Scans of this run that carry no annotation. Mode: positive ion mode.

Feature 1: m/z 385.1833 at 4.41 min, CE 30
109.0644 (100) 97.0650 (72) 88.1124 (66) 307.7042 (45) 385.1795 (44) 179.1484 (43) 300.3322 (42)

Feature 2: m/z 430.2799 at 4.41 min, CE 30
88.1119 (100) 102.1275 (42) 209.5417 (31)

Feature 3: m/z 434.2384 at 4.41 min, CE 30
88.1118 (100) 74.0965 (56) 68.6321 (49) 89.1369 (47) 129.2957 (47) 70.6410 (44) 245.7319 (43) 105.3099 (42)

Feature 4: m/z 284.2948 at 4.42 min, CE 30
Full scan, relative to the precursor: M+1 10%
284.2955 (100) 74.9720 (12) 90.9252 (12) 87.9766 (11)

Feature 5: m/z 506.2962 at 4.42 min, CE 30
88.1118 (100) 109.1004 (21) 150.3864 (21) 84.4341 (20)

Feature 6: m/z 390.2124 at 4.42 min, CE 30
149.0239 (100) 88.1118 (72) 123.0804 (32) 113.0605 (29) 153.0901 (25) 145.8332 (25) 345.7438 (25)

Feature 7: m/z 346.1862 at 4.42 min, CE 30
88.1117 (100) 51.0031 (66) 123.0801 (65) 110.8006 (60) 79.5291 (56)

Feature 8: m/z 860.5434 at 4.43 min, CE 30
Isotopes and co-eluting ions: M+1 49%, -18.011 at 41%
184.0735 (100) 185.0767 (3)

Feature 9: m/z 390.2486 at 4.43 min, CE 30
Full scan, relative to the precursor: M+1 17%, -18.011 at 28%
149.0236 (100) 88.1119 (73) 169.0856 (41) 146.8171 (36) 103.0133 (34) 115.0755 (34) 318.9335 (32)

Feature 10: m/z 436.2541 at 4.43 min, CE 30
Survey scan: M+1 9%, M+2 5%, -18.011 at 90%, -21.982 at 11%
149.0231 (100) 109.1021 (81) 267.0481 (63) 250.0859 (59)

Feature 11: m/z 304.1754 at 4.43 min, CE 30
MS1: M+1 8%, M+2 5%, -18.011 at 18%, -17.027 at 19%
213.4182 (100) 171.8068 (97) 129.0907 (94)

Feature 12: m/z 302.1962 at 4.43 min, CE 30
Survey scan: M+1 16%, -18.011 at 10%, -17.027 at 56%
154.1766 (100)

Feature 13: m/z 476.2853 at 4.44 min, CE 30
88.1124 (100) 59.0605 (64) 102.1282 (62) 466.2822 (47) 97.0644 (43) 171.8253 (42)

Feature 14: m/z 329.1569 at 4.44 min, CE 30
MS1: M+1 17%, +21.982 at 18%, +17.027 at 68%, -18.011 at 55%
247.7234 (100) 298.2379 (96) 232.1044 (95) 115.1007 (91)

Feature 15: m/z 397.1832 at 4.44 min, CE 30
68.7845 (100) 397.1808 (97) 107.2749 (92) 65.9749 (86) 97.0635 (82)

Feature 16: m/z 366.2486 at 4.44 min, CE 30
294.7611 (100) 117.1536 (94) 250.8113 (93) 57.0859 (90) 359.4029 (81) 315.3689 (80) 204.7721 (78)

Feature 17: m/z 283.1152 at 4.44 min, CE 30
283.1168 (100) 123.0814 (78) 215.1739 (73) 109.1023 (72)

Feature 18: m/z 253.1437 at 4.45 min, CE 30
98.6907 (100) 96.3772 (88)

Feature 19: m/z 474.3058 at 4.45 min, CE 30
88.1119 (100) 75.4188 (23) 76.3139 (19) 72.8190 (19) 176.2969 (19) 201.1687 (17)

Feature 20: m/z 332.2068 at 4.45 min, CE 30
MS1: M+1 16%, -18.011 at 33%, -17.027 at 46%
88.1120 (100) 169.0853 (97) 181.3058 (69) 61.3794 (65) 191.7995 (56) 98.1433 (55)

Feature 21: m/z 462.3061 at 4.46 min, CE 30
88.1120 (100) 102.1281 (73) 59.0603 (48) 124.9830 (40) 105.0964 (37) 351.9207 (35) 126.1220 (33) 124.8515 (33) 153.8300 (32)

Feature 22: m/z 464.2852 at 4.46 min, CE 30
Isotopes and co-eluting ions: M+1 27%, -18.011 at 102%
88.1121 (100) 162.2719 (43) 77.0824 (42) 97.0646 (36) 85.2805 (35) 70.2789 (34)

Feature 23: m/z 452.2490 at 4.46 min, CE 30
133.0861 (100) 239.1481 (63) 89.0597 (59) 55.0412 (27)

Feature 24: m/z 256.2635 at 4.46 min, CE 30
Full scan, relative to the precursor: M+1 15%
256.2628 (100) 111.0437 (21) 88.6943 (11) 222.7533 (10) 59.7231 (10) 164.7622 (9)

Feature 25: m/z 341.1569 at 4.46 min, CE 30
209.0786 (100) 174.8610 (63) 112.8878 (61) 319.1815 (61) 197.8696 (59) 181.0826 (53) 88.1115 (53) 202.9266 (52)

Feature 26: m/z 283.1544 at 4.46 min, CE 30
283.1513 (100) 123.0799 (73) 100.4521 (64)

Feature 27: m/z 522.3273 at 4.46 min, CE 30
88.1121 (100) 289.9276 (62) 162.1451 (50) 104.1072 (46) 392.2853 (46) 69.9997 (45)

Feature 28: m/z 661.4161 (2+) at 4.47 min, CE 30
908.9638 (100) 753.4156 (97) 881.4752 (96)

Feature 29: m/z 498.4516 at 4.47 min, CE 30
88.1120 (100) 59.0603 (48) 77.4391 (40) 138.9887 (39) 202.5426 (37)

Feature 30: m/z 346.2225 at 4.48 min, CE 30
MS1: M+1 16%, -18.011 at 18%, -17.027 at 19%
88.1121 (100) 99.0442 (79) 346.2252 (74) 121.0855 (57)

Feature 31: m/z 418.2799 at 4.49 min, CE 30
88.1120 (100) 87.1422 (40) 68.2880 (35) 56.4800 (32) 79.0230 (29)

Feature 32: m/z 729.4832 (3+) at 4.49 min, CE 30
729.4808 (100) 184.0736 (33) 476.3199 (32) 202.1078 (29) 617.9083 (23) 1001.6432 (23) 476.8220 (21) 868.5551 (18) 334.7305 (16) 628.7547 (16) 485.2840 (16) 1151.7312 (14) 1001.1356 (14) 284.1870 (12) 517.8580 (11) 567.3641 (11) 601.0557 (11) 375.7666 (11)

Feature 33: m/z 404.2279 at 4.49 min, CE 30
88.1120 (100) 118.8751 (45) 179.8185 (38) 216.2269 (38) 143.0966 (37) 80.9560 (35) 61.9013 (33)

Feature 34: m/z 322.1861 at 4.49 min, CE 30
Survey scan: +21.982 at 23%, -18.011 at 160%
246.6413 (100) 281.7764 (100) 172.7649 (97) 70.2803 (90) 302.1631 (90) 74.2896 (85)

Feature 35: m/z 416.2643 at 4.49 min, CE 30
88.1121 (100) 59.0607 (38) 102.1279 (35) 113.0594 (28) 102.8636 (26) 95.8641 (26)

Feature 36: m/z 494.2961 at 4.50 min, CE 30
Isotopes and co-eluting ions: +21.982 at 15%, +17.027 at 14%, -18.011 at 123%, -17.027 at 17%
315.6803 (100) 378.2803 (79) 102.9927 (78) 126.1117 (76) 59.0605 (76) 64.0732 (74)

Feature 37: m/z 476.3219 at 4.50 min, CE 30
88.1118 (100) 59.0603 (50) 102.1270 (41) 125.0622 (39) 97.1011 (38) 74.0963 (37)

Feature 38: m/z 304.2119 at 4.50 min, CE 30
68.9931 (100) 157.1125 (94) 74.9745 (82) 57.0665 (80)

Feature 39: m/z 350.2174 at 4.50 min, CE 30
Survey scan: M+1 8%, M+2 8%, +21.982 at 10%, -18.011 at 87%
131.1630 (100) 94.4356 (89) 75.3209 (77)

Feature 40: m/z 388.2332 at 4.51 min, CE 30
88.1120 (100) 94.7600 (16) 234.0513 (14) 288.0866 (14)

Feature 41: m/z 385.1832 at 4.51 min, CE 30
97.0646 (100) 109.0644 (81) 88.1119 (71) 132.0652 (64)

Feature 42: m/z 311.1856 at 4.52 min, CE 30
127.0755 (100) 109.1004 (98) 51.9101 (86) 206.8055 (83) 166.8171 (79)

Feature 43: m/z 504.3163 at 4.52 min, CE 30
102.0915 (100) 88.1120 (97) 123.1170 (69) 202.1081 (69) 59.0604 (45) 102.1275 (45) 74.0963 (39) 113.0591 (36) 184.1328 (36) 173.0650 (35)

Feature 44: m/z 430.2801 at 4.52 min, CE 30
88.1120 (100) 56.0003 (31) 59.0600 (30) 248.2397 (30) 195.1749 (29)

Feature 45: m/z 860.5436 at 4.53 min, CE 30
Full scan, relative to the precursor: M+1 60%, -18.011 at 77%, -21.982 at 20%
184.0732 (100) 185.0771 (4)

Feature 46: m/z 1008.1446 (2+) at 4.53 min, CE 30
1008.1474 (100) 216.1233 (34) 385.2696 (13) 499.3046 (12) 202.1071 (12) 166.1594 (11) 285.1821 (11) 298.2015 (10) 1548.9391 (9) 1832.1208 (9) 367.2591 (8) 1718.1071 (8) 901.0852 (8) 485.2859 (8) 901.5868 (7) 759.5009 (7) 284.1859 (7) 1151.7281 (6)

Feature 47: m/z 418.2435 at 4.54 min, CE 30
88.1120 (100) 74.0966 (49) 287.7975 (35) 102.1273 (34) 320.2858 (33)

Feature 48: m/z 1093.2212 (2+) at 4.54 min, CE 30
1093.2190 (100) 184.1695 (25) 385.2701 (13) 942.6238 (10) 2002.2581 (9) 202.1072 (9) 166.1588 (9) 2001.2390 (8) 285.1794 (8) 901.5897 (7) 467.3464 (7) 668.4455 (7) 1719.0948 (7) 759.9963 (5) 1718.0596 (5) 485.2837 (4) 302.1961 (4) 800.5299 (4)

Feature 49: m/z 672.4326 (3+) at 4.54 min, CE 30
672.4305 (100) 216.1232 (67) 202.1073 (42) 476.3180 (29) 917.0665 (25) 485.2857 (24) 284.1860 (24) 285.1833 (22) 334.7263 (18) 476.8193 (18) 375.7670 (18) 567.3663 (18) 859.5509 (17) 391.7425 (17) 868.5511 (16) 601.0654 (16) 601.7308 (14) 982.5823 (13)

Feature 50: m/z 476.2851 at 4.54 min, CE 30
88.1121 (100) 135.0793 (48) 72.5625 (47) 91.4903 (47) 90.5435 (47) 91.4354 (46) 111.0795 (43) 92.6459 (41)

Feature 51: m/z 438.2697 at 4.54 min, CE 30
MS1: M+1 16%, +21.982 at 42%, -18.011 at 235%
239.1499 (100) 366.1331 (54) 71.7998 (51)

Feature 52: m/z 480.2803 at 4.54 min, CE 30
58.0653 (100) 97.0644 (93) 350.1550 (93) 176.0846 (91) 390.7197 (88)

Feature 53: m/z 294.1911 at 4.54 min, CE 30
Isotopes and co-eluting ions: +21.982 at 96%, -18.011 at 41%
57.0698 (100) 52.4100 (87) 287.3012 (80) 55.0416 (79) 173.6765 (75) 141.5397 (75) 54.1762 (72)

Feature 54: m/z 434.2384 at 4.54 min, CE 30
88.1120 (100) 415.3623 (52) 97.0639 (52) 264.8458 (44) 59.0604 (39) 283.9399 (36) 59.0197 (35)

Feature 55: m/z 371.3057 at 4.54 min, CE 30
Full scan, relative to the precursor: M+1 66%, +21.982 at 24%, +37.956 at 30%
371.3056 (100) 88.1119 (14) 57.0700 (7) 59.0604 (7) 96.8630 (5)

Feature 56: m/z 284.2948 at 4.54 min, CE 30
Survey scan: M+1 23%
284.2949 (100) 251.2762 (13) 115.3848 (12) 56.1997 (12) 124.7287 (12) 110.4107 (12) 90.8698 (11) 61.2223 (11)

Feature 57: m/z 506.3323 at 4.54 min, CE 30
88.1121 (100) 97.0637 (27) 95.0850 (26) 55.9521 (23)

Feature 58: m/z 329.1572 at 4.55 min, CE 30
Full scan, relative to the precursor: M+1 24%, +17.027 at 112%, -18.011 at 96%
329.1581 (100) 281.2355 (44) 179.3717 (43) 67.7149 (42) 135.6644 (40) 145.7527 (39) 160.5518 (38)

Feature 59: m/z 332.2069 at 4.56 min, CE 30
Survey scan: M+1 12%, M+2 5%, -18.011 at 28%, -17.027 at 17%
88.1120 (100) 169.0860 (99) 150.7149 (63) 73.6571 (58) 59.9187 (55)

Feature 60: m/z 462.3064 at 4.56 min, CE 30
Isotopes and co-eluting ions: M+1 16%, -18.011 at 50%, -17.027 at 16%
59.0603 (100) 88.1121 (86) 102.1277 (57) 347.1348 (51) 99.0436 (49)

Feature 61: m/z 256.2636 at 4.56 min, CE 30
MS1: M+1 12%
256.2636 (100) 199.1442 (12) 145.9479 (11) 111.0444 (11) 185.1902 (11)

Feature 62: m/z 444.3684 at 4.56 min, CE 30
88.1121 (100) 59.0604 (73) 102.1275 (34) 389.2251 (31)

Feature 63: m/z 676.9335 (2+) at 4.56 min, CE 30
658.9450 (100) 659.4470 (76) 1151.7483 (22) 166.1592 (21) 1133.7311 (15) 367.2636 (12) 1152.7494 (11) 184.0733 (11) 476.3140 (9) 850.5384 (8) 659.9440 (8) 1134.7188 (8) 768.4508 (7) 147.4393 (7) 202.1064 (7) 226.4183 (6) 180.7261 (6) 594.3032 (6)

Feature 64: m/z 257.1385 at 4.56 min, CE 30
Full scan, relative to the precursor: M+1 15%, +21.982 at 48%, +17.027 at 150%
143.0107 (100)

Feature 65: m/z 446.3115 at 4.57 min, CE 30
88.1118 (100) 102.1278 (39) 113.6464 (26) 65.9783 (23) 118.3376 (21) 78.2323 (18)

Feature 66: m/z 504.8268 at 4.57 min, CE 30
88.1120 (100) 123.1164 (93) 102.0910 (70) 202.1070 (62) 59.0602 (61) 113.0598 (48) 216.1224 (48) 102.1278 (41) 99.0443 (37) 485.2874 (37) 219.0504 (36) 97.0650 (33) 209.0780 (32) 61.9011 (31) 210.7716 (28)

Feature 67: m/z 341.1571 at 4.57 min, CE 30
62.0601 (100) 341.1568 (98) 209.0791 (59) 123.0799 (50) 298.3098 (47) 97.0645 (44) 108.1173 (40)

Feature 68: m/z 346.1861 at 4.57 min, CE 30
74.0964 (100) 88.1123 (83) 63.5359 (56)

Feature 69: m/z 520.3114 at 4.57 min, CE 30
88.1122 (100) 98.6641 (43) 419.2515 (37) 97.0646 (33) 379.5080 (32)

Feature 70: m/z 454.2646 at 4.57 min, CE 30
88.1120 (100) 53.7317 (98) 69.1787 (83) 429.4649 (82) 80.5737 (81) 63.3062 (77) 65.9782 (74)

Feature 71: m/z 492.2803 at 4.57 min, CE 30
320.3324 (100) 449.2909 (92) 102.1276 (73) 59.0603 (65) 88.1118 (62) 338.3401 (56) 202.0161 (32) 464.6804 (30) 385.4448 (28)

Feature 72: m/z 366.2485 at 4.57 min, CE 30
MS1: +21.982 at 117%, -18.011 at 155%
204.1182 (100) 51.7296 (87) 64.0503 (86) 247.3129 (81) 143.7544 (81)

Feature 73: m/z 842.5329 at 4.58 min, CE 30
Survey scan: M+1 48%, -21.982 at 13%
184.0732 (100)

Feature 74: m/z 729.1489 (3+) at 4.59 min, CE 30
729.1496 (100) 476.3181 (21) 1001.1315 (16) 202.1072 (14) 184.1698 (13) 375.7648 (12) 1001.6229 (11) 1002.1398 (10) 1151.7118 (10) 476.8159 (10) 628.4116 (10) 628.7505 (10) 517.3551 (10) 617.9023 (9) 184.0727 (9) 868.5591 (8) 284.1846 (8) 485.2853 (8)

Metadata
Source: Caenorhabditis elegans
Acquired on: Thermo Orbitrap ID-X Tribrid
Method: positive mode lipidomics, C18
Genotype: wild type
Medium: NGM plates with OP50, 51 mM NaCl
Time: day 1 adult
Material: whole worms (day 1 adults)
This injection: sample source: C.Elegans tissue
Study: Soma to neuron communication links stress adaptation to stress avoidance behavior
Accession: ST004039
